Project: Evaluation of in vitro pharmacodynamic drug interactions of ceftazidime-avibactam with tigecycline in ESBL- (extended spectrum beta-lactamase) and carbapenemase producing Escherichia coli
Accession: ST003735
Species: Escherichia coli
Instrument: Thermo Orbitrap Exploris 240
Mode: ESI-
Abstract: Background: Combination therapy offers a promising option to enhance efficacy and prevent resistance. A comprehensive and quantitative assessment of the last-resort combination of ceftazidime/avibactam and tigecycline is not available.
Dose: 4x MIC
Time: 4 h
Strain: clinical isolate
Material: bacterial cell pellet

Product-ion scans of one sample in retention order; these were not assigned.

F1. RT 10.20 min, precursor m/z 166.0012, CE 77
strong (>30%): 108.0424 77.0286
medium (5-30%): 120.8331 67.7762 112.8181 75.7273

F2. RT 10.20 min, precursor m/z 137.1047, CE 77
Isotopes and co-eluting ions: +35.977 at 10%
strong (>30%): 137.1046
medium (5-30%): 94.9809 47.0366 90.0893 44.0386

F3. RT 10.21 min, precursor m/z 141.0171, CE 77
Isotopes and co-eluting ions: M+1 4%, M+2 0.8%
strong (>30%): 59.0139

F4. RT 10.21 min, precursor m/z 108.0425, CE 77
strong (>30%): 77.0286 108.0426

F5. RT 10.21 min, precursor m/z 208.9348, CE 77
strong (>30%): 171.3622 59.8002 102.4987 82.1764 90.2590 72.5469

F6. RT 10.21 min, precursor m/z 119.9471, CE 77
strong (>30%): 61.9885
medium (5-30%): 77.9697 40.9324

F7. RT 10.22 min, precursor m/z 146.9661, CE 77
strong (>30%): 61.9884
weak (<5%): 45.9935

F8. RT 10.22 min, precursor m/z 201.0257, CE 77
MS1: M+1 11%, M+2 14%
strong (>30%): 59.0139
medium (5-30%): 157.0359
weak (<5%): 201.0261 70.0197 191.9168

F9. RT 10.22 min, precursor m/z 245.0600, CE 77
strong (>30%): 160.0824 61.9885
medium (5-30%): 73.5099 143.0558 164.7105

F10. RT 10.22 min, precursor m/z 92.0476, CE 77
strong (>30%): 92.0475
medium (5-30%): 65.0147 67.2024 86.3691

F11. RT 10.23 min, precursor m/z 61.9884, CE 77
strong (>30%): 61.9885
medium (5-30%): 45.9935

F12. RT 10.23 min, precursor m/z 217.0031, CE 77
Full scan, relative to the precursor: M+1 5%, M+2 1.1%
strong (>30%): 59.0140 174.9924
medium (5-30%): 217.0036
weak (<5%): 48.9365

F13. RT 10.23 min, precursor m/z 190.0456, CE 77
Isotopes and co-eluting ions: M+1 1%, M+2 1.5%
strong (>30%): 108.0426 77.0285
weak (<5%): 181.5976 72.5494 155.1989 60.7080

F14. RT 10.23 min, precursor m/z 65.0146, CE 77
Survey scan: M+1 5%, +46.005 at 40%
strong (>30%): 65.0146
medium (5-30%): 49.5385

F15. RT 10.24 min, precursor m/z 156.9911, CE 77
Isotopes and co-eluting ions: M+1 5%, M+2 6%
strong (>30%): 59.0139
weak (<5%): 123.9337

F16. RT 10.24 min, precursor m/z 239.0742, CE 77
strong (>30%): 108.0426
medium (5-30%): 77.0286 116.9277

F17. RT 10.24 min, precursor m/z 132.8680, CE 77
strong (>30%): 132.8680
weak (<5%): 61.2631 93.0119 46.7446

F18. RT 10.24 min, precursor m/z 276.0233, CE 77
strong (>30%): 168.9939 171.0087 196.9999 229.0148

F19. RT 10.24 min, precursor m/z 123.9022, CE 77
strong (>30%): 123.9022
medium (5-30%): 48.9640 57.8594 46.7121 46.3767 81.9015

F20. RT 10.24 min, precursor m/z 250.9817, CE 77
strong (>30%): 71.0569 242.4346 170.7960 209.9584

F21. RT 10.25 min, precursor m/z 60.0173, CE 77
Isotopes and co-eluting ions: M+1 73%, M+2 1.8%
strong (>30%): 60.0173

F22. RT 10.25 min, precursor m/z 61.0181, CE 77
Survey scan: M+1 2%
strong (>30%): 61.0182

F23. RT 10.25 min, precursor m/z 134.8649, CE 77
strong (>30%): 134.8657
medium (5-30%): 50.8953
weak (<5%): 85.3311 44.2549 80.1800

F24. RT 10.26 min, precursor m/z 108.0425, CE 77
strong (>30%): 77.0286 108.0426

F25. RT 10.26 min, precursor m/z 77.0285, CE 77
strong (>30%): 77.0286
medium (5-30%): 44.0805 50.1343 51.8225

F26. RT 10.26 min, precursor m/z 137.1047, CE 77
strong (>30%): 137.1048
medium (5-30%): 103.5240 113.3577 96.8519 71.0386 41.5423 72.2395

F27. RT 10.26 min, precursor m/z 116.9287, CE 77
strong (>30%): 116.9287 99.9262
medium (5-30%): 57.5793 60.7220 57.4038 43.7725

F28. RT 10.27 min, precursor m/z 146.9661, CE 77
strong (>30%): 61.9885
weak (<5%): 45.9936

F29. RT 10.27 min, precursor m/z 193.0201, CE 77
strong (>30%): 61.9884
medium (5-30%): 108.0426
weak (<5%): 45.9935 134.8737

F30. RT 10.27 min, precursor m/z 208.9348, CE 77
strong (>30%): 81.9914 183.0933 52.0507 120.9549 151.8499 188.2182 124.8643 206.1371 188.0607 166.1845
